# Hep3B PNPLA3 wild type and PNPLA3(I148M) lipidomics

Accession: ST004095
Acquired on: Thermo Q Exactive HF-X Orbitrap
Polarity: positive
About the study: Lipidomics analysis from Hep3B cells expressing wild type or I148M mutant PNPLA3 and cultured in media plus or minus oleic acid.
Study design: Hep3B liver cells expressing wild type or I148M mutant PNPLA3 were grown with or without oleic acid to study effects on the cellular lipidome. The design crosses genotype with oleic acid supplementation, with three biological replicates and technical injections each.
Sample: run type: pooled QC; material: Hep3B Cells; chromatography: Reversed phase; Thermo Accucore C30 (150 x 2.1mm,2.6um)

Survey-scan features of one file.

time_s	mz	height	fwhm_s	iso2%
777	1005.8563	1.5e6	10	-
777	341.3046	1.0e6	7	-
778	1929.8997	2.3e6	5	-
778	1931.8795	2.0e6	5	-
778	1930.4030	1.6e6	6	-
779	908.6214	1.5e6	10	-
779	1550.1225	1.4e6	11	-
779	799.6038	9.3e5	6	-
780	820.5834	5.4e6	7	-
780	963.9049	4.7e6	12	24
780	774.8145	4.2e6	10	-
780	762.3674	4.2e6	10	-
780	763.3578	2.1e6	10	-
780	775.8318	2.0e6	10	-
780	806.5046	1.6e6	9	-
780	768.7065	1.6e6	6	-
780	534.5242	1.1e6	7	-
780	783.6380	1.0e6	11	-
780	655.5602	9.5e5	5	-
781	1563.1196	5.5e6	12	28
781	1581.1662	2.8e6	19	-
781	1522.1689	1.4e6	7	-
782	540.5347	1.6e6	5	-
782	1585.1224	1.3e6	11	-
782	653.5493	3.4e6	8	-
782	813.5482	1.1e6	31	-
782	794.1046	9.3e5	24	-
783	658.5401	6.5e6	11	-
783	766.7519	1.8e6	8	-
783	828.5735	1.2e6	8	-
783	867.5943	1.2e6	10	-
783	537.5352	1.1e6	10	-
783	1551.1314	1.1e6	8	-
783	781.1819	1.1e6	12	-
783	755.4814	8.5e5	8	-
783	1599.2132	7.9e5	10	-
783	1478.1130	7.8e5	12	-
783	767.7685	7.7e5	12	-
784	339.2891	2.2e6	11	-
784	641.5136	8.9e5	7	-
784	663.4948	6.5e5	4	-
785	750.5916	5.9e6	17	-
785	667.5294	1.6e6	10	-
785	777.5647	1.6e6	7	-
785	690.5135	1.1e6	5	-
785	1576.1378	1.0e6	10	-
785	721.5483	8.0e5	7	-
785	385.2732	7.8e5	5	-
785	836.5449	6.7e5	11	-
785	1001.9052	6.3e5	73	-
786	733.6210	5.9e6	13	-
786	832.5825	3.5e6	24	-
786	799.5446	1.3e6	25	-
786	689.5119	1.3e6	9	-
786	858.5970	9.5e5	17	-
786	864.6374	7.3e5	12	-
786	776.5710	6.8e5	10	-
787	550.6285	1.8e6	10	-
787	705.4845	1.2e6	7	-
787	1475.1007	9.8e5	5	-
787	1449.0880	8.0e5	6	-
787	829.5769	7.9e5	11	-
787	782.6050	7.5e5	11	-
787	1477.1076	5.9e5	5	-
788	817.5786	2.7e6	26	-
788	812.5431	2.1e6	24	-
788	787.6888	1.8e6	25	-
788	787.6721	1.5e6	20	-
788	703.5741	1.3e6	50	-
788	804.6208	1.2e6	25	-
788	716.5522	9.3e5	9	-
788	688.5205	9.3e5	78	-
788	826.5587	8.4e5	22	-
788	732.5883	8.0e5	27	-
788	838.5569	6.5e5	20	-
789	786.4906	1.3e6	12	-
789	1568.1558	8.2e5	21	-
790	1534.0957	7.5e5	8	-
790	1476.1064	7.4e5	8	-
790	566.5505	1.4e6	7	-
790	282.2791	1.2e6	10	-
790	551.5034	1.1e6	8	-
790	1552.1284	1.1e6	10	-
790	785.0854	7.7e5	10	-
790	786.7591	6.9e5	15	-
790	1492.1256	6.3e5	6	-
791	1531.1517	4.2e6	9	20
791	753.5493	1.8e6	6	-
791	313.2735	1.8e6	12	-
791	804.5741	1.1e6	18	-
791	788.5208	8.8e5	7	-
791	1515.1163	8.1e5	8	-
791	815.5619	6.5e5	7	-
791	782.5061	6.3e5	7	-
792	766.5356	6.0e6	9	-
792	1488.1005	3.1e6	6	49
792	786.5324	2.9e6	22	-
792	1505.1343	2.3e6	10	-
792	1518.1437	1.1e6	11	-
792	842.5868	9.6e5	16	-
792	752.5593	8.9e5	9	-
792	786.2032	7.7e5	12	-
792	1352.8757	6.7e5	4	-
792	1335.8514	6.6e5	8	-
792	769.5960	5.9e5	5	-
793	1148.7663	1.1e6	7	-
793	1526.1136	7.0e5	8	-
794	794.6050	1.8e6	12	-
794	775.5616	6.1e5	17	-
795	1482.9057	7.3e5	6	-
795	761.5081	7.0e5	11	-
796	809.6500	3.4e6	19	-
796	840.5747	2.0e6	11	-
796	779.5653	1.2e6	13	-
796	786.4655	9.8e5	11	-
796	809.0831	8.8e5	12	-
796	796.0761	7.0e5	21	-
796	787.0030	6.9e5	16	-
797	824.5564	3.3e6	20	-
797	798.0925	8.6e5	6	-
797	805.5783	8.6e5	17	-
797	850.5598	8.1e5	17	-
797	631.5655	8.0e6	6	13
797	760.6477	1.3e6	10	-
797	876.5697	8.8e5	21	-
798	908.6217	8.1e6	6	21
798	891.5956	3.0e6	6	-
798	830.6378	1.9e6	21	-
798	913.5783	1.1e6	6	-
799	799.6021	1.6e6	21	-
799	802.5750	6.3e5	12	-
800	1279.8245	1.7e6	6	34
800	825.5594	1.5e6	27	-
800	771.6349	1.2e6	18	-
800	214.3951	1.1e6	11	-
800	1028.9172	9.0e5	10	-
800	759.6360	7.8e5	18	-
801	818.6057	4.1e6	17	-
801	829.6785	9.3e5	13	-
801	1027.9120	7.4e5	32	-
801	746.6600	7.1e5	17	-
801	713.6555	6.0e5	60	-
802	798.5963	3.6e6	31	-
802	798.5409	2.3e6	12	-
802	1349.0585	1.4e6	10	43
802	1323.0416	8.3e5	6	34
803	1106.7555	1.5e6	7	-
803	747.6278	1.0e6	14	-
803	1309.8359	7.4e5	7	-
803	1326.8623	6.7e5	6	-
804	563.4644	7.1e6	6	-
804	1103.9402	3.6e6	5	35
804	806.5684	3.4e6	9	-
804	579.4382	2.1e6	6	-
805	523.4721	1.8e6	6	-
806	1129.9559	5.3e6	6	21
806	285.2423	3.9e6	8	-
806	558.5091	3.3e6	6	-
806	1375.0735	1.0e6	25	51
806	986.7131	9.4e5	5	-
806	745.6215	7.1e6	15	-
806	550.4910	2.0e6	11	-
806	848.6167	1.2e6	14	-
806	723.5103	6.7e5	59	-
807	605.4540	5.6e6	9	12
807	663.4531	2.5e6	70	-
808	1155.9708	6.7e6	7	31
808	688.5508	1.3e6	6	-
808	1151.0145	7.8e5	9	-
809	549.4873	4.8e6	10	-
809	1080.7393	3.5e6	6	22
809	706.5380	2.9e6	43	-
809	1205.9870	1.8e6	6	-
809	672.5252	8.3e5	71	-
809	1102.7223	6.9e5	4	-
809	629.5033	6.0e5	12	-
810	820.5836	7.3e6	9	-
810	655.4694	3.7e6	6	19
810	617.5122	1.6e6	6	-
810	846.5995	6.9e5	9	-
810	1097.7662	6.7e5	6	-
811	313.2734	5.6e6	8	-
811	1232.0026	2.5e6	7	39
812	863.6344	2.3e6	14	-
812	361.2733	1.6e6	7	-
813	1182.9899	3.6e6	14	-
813	781.5557	9.0e5	42	-
813	934.6370	8.3e5	6	-
813	625.5186	6.9e5	8	-
814	311.2578	6.4e6	15	-
814	681.4848	6.3e6	9	17
814	750.5913	5.7e6	17	-
814	643.5290	4.1e6	9	9
814	524.5398	2.8e6	7	-
814	653.5493	9.9e5	7	-
814	1528.1327	7.5e5	7	-
814	659.5131	7.3e5	48	-
814	818.5683	6.6e5	8	-
815	797.6534	3.5e6	18	-
815	1258.0184	2.1e6	7	45
815	664.4573	1.4e6	70	-
815	617.5499	1.0e6	10	-
815	702.5426	5.9e6	10	10
815	792.5506	5.0e6	9	-
815	861.6174	9.6e5	20	-
815	1532.1560	7.9e5	9	-
815	1570.1756	7.9e5	9	-
815	1564.1304	7.7e5	7	79
815	1149.7958	6.7e5	8	-
815	740.5566	6.0e5	19	-
816	629.5500	6.3e6	7	-
816	1181.9863	4.9e6	14	-
816	1132.7710	3.1e6	6	25
816	591.5343	2.8e6	9	-
816	754.5347	2.0e6	12	-
816	1540.1325	2.0e6	6	58
816	780.5517	1.5e6	41	-
816	1502.1172	1.3e6	6	54
816	1557.1636	1.2e6	9	-
816	1545.1654	1.2e6	12	-
816	1363.0750	1.0e6	11	48
816	1390.0924	9.8e5	14	-
816	1184.9947	7.6e5	14	-
816	780.9411	7.5e5	13	-
816	768.3366	7.3e5	12	-
816	1529.1340	6.9e5	8	-
816	1519.1505	6.8e5	14	-
817	798.6552	1.9e6	22	-
817	1544.1614	1.2e6	10	-
817	766.5713	9.9e5	18	-
817	1401.0875	7.9e5	15	-
817	1582.1762	7.6e5	10	53
818	834.5980	5.7e6	50	-
818	707.5000	2.0e6	9	-
818	860.6137	1.7e6	20	-
818	387.2892	7.5e5	9	-
819	691.5268	6.2e6	7	16
819	728.5588	3.4e6	10	11
819	669.5454	1.9e6	7	-
819	708.5055	1.5e6	7	-
820	745.5931	5.1e6	20	-
820	468.3892	7.3e5	61	-
820	869.6084	6.0e5	20	-
821	850.6313	1.4e6	32	-
821	1389.0894	9.4e5	16	-
821	774.6668	8.7e5	18	-
821	1284.0342	8.1e5	6	-
821	571.4608	7.7e5	355	-
822	575.5030	6.2e6	13	-
822	1203.0468	1.1e6	4	-
822	593.5137	7.7e5	8	-
823	1263.8298	1.1e6	6	43
823	1223.9770	7.6e5	10	48
824	822.5980	7.5e6	13	-
824	712.5876	7.8e5	7	-
824	774.5345	1.1e6	17	-
824	772.6417	7.3e5	12	-
827	970.7189	1.2e6	6	-
828	794.6055	5.2e6	20	-
828	890.6374	9.2e5	9	-
828	719.6498	6.6e5	36	-
829	1106.7556	2.6e6	6	34
829	821.6253	2.1e6	26	-
829	842.5915	1.5e6	13	-
829	1154.0760	6.9e5	5	-
830	778.5749	2.8e6	9	-
830	550.5546	1.7e6	6	-
830	604.5065	1.0e6	6	-
830	868.6069	9.3e5	20	-
830	438.3788	8.0e5	40	-
830	530.5296	7.4e5	7	-
830	264.2685	6.8e5	6	-
831	1181.0400	2.2e6	6	28
831	610.5855	1.9e6	7	-
832	313.2735	1.7e6	6	-
833	820.6216	4.1e6	28	-
833	1234.0181	2.7e6	6	42
833	1207.0552	1.7e6	7	24
833	760.6901	6.0e5	26	-
834	337.2734	4.0e6	7	-
834	339.2892	3.7e6	6	-
834	601.5189	3.4e6	6	-
834	619.5297	1.7e6	6	-
834	771.6379	1.3e6	31	-
834	584.4730	1.3e6	390	-
834	313.3210	8.2e5	47	-
834	663.5668	7.7e5	7	-
834	700.6069	6.8e5	62	-
834	527.4345	6.1e5	32	-
834	824.6150	3.8e6	20	-
834	1260.0344	3.0e6	6	43
834	665.5982	2.1e6	56	-
834	657.5929	1.4e6	59	-
834	717.6132	6.3e5	42	-
835	703.6259	2.9e6	65	-
835	274.2738	2.3e6	36	-
835	683.6083	2.2e6	73	-
835	665.6550	2.0e6	69	-
835	667.6134	2.0e6	69	-
835	452.3944	6.6e5	40	-
836	1005.8561	1.3e6	30	26
837	723.6017	3.6e6	31	-
837	1027.9126	1.2e6	28	-
837	1237.8144	1.1e6	6	40
838	745.6552	3.8e6	26	9
838	729.6610	2.0e6	27	-
838	1011.9060	1.1e6	18	29
838	352.2457	7.4e5	29	-
838	759.6731	7.3e5	16	-
839	707.6054	1.5e6	35	14
839	722.5956	1.2e6	25	-
839	704.6308	7.9e5	37	-
840	271.1515	8.4e5	25	-
840	944.7026	7.4e5	6	-
840	725.6874	5.9e5	30	-
842	683.6573	8.4e5	38	-
842	658.6238	7.3e5	14	-
843	721.5930	4.2e6	25	-
843	818.5665	2.4e6	7	-
843	655.5656	1.5e6	8	-
843	641.5977	1.4e6	13	-
843	707.4973	1.3e6	15	-
843	384.3257	5.9e5	53	-
844	640.5630	9.6e5	7	-
844	742.5725	8.0e5	24	-
844	600.5715	7.5e5	6	-
844	618.5821	7.4e5	6	-
845	846.6002	7.1e6	7	-
845	691.5271	2.1e6	12	-
845	717.5425	2.0e6	6	-
845	369.3513	9.5e5	8	-
845	733.5166	8.5e5	6	-
845	686.5734	2.6e6	10	13
845	712.5873	2.3e6	6	16
845	633.5810	7.8e5	6	-
845	814.5309	6.7e5	6	-
845	1566.1471	6.5e5	5	67
846	792.5509	4.4e6	8	-
846	629.5501	3.3e6	8	-
846	826.6311	2.8e6	29	-
846	768.5881	1.9e6	23	-
846	910.6353	8.6e5	7	-
846	1540.1319	7.8e5	7	58
846	866.2010	7.1e5	5	87
846	861.6179	6.4e5	12	-
846	1370.8889	5.9e5	6	-
847	772.6206	2.9e6	28	-
847	1353.8628	1.1e6	6	40
847	732.5893	7.4e5	22	-
848	684.6113	1.2e6	61	-
849	1120.7707	1.3e6	7	-
849	666.6585	1.0e6	41	-
849	636.6030	7.7e5	5	-
850	614.5481	3.9e6	5	9
850	592.5661	3.9e6	6	9
850	888.6471	2.4e6	12	-
850	665.5118	1.7e6	7	-
851	574.5555	3.8e6	6	-
851	807.6349	3.5e6	9	-
851	681.4843	1.1e6	16	-
851	782.6526	6.6e5	6	-
852	796.6210	5.9e6	13	-
852	641.5116	3.9e6	12	13
852	890.6627	3.0e6	13	-
852	660.5559	1.6e6	6	-
852	848.6116	1.6e6	15	-
852	827.6339	1.5e6	30	-
852	496.4206	1.3e6	43	-
852	600.4676	1.2e6	93	-
852	758.6054	1.1e6	32	-
852	1202.0995	5.9e5	4	-
853	657.4856	1.6e6	12	-
853	852.6475	6.7e5	13	-
854	610.5397	7.9e6	6	10
854	636.5558	3.4e6	13	-
854	781.6198	3.2e6	11	-
854	1198.0899	2.7e6	5	38
854	626.5137	2.5e6	6	-
854	1398.1487	2.0e6	7	64
854	570.5468	1.9e6	6	-
854	1229.0645	9.9e5	4	-
854	603.4957	9.8e5	8	-
854	886.6282	8.2e5	8	-
854	619.5299	6.9e5	6	-
854	605.5842	5.9e6	6	-
854	862.6307	1.9e6	12	-
854	299.2579	1.7e6	6	-
854	798.6282	8.3e5	12	-
854	946.5721	6.8e5	9	-
855	820.5843	4.7e6	7	-
855	667.5272	2.3e6	7	-
855	346.3331	1.5e6	6	-
855	683.4994	9.7e5	6	-
855	828.5744	9.4e5	30	-
855	938.6763	9.4e5	6	-
855	844.5816	9.0e5	6	-
855	684.5043	8.3e5	5	-
855	681.5810	7.1e5	5	-
856	662.5715	4.7e6	8	11
856	645.5451	1.0e6	7	-
